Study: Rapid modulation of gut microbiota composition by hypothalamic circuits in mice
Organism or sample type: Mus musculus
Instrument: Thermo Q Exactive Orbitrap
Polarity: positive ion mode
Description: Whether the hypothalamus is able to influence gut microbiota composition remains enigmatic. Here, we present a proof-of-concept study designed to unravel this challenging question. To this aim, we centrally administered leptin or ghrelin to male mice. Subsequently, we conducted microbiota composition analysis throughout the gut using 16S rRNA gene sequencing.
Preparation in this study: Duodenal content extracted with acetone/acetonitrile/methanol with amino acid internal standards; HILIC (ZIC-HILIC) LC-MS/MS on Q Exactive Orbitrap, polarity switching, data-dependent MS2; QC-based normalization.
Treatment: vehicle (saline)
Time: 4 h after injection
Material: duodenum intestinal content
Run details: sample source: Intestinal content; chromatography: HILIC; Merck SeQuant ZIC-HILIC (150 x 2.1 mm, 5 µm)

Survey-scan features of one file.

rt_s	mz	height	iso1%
693	126.0549	6.6e5	-
693	144.0477	6.5e5	-
693	64.0021	5.7e5	-
693	150.0760	3.0e5	-
693	156.9637	2.5e5	-
693	144.0655	2.1e5	-
693	112.0757	2.0e5	-
693	98.0600	1.9e5	-
693	176.0406	1.8e5	-
693	105.0358	1.5e5	-
693	178.9455	1.4e5	-
693	156.1019	9.1e4	-
693	112.0887	7.9e4	-
696	240.9669	1.7e6	-
696	577.9992	1.4e6	-
696	770.8509	1.4e6	-
696	308.9543	1.4e6	7
696	376.9417	1.3e6	-
696	105.0460	1.1e6	-
696	91.9799	1.0e6	-
696	104.9924	9.8e5	-
696	838.8385	8.9e5	17
696	444.9291	8.9e5	-
696	645.9866	8.8e5	-
696	65.0130	8.3e5	-
696	64.0298	7.0e5	-
696	512.9168	5.7e5	-
696	90.9798	5.7e5	-
696	580.9042	4.9e5	-
696	105.0707	4.2e5	-
696	64.0186	4.0e5	-
696	146.0188	3.9e5	-
696	105.0132	3.4e5	-
696	90.9996	2.8e5	-
696	64.0293	2.8e5	-
696	648.8918	2.7e5	-
696	135.0028	2.6e5	-
696	105.0488	2.3e5	-
696	80.9479	2.0e5	-
696	600.8820	1.8e5	-
696	64.0211	1.7e5	-
696	736.8572	1.6e5	-
696	64.0092	1.2e5	-
696	284.9097	1.2e5	-
699	199.9906	1.7e6	6
699	348.0701	1.4e6	-
699	370.0521	1.0e6	7
699	392.0339	9.4e5	-
699	129.0659	8.8e5	-
699	460.0214	5.6e5	-
699	82.0264	2.9e5	-
699	716.8785	1.7e5	-
699	124.0734	1.1e5	-
699	178.9926	1.0e5	-
699	224.9510	9.7e4	-
702	105.0466	5.4e5	-
702	105.0479	2.5e5	-
702	90.9811	1.9e5	-
702	242.9252	1.3e5	-
702	122.0581	8.2e4	-
705	231.1702	1.6e6	-
705	64.0179	9.7e5	-
705	111.0917	6.6e5	-
705	64.0190	2.7e5	-
705	64.0202	2.2e5	-
705	132.1130	1.7e5	-
705	192.0743	1.2e5	-
705	217.1046	1.2e5	-
705	97.0635	6.4e4	-
709	327.0149	1.5e6	-
709	230.0956	1.4e6	-
709	252.0776	7.4e5	-
709	369.0069	4.5e5	-
709	347.0248	3.1e5	-
709	325.0428	2.6e5	-
709	201.1233	1.4e5	-
709	342.0695	1.2e5	-
709	243.9415	7.4e4	-
709	209.9460	6.8e4	-
712	115.0696	5.5e5	-
712	90.0578	1.9e5	-
712	435.2716	1.2e5	-
715	236.1490	3.0e5	-
718	136.0481	1.2e6	-
718	79.0431	1.2e6	-
718	62.0603	1.1e6	-
718	191.1026	8.6e5	-
718	117.0659	6.9e5	-
718	374.2031	4.6e5	-
718	83.0406	1.6e5	-
718	175.1073	1.6e5	-
718	114.0619	1.1e5	-
718	118.0827	6.7e4	-
718	120.0690	5.0e4	-
718	112.0951	4.8e4	-
721	166.0533	1.5e6	-
721	100.0757	1.3e6	-
721	177.0246	9.8e5	-
721	150.0138	7.8e5	-
721	170.0924	6.1e5	-
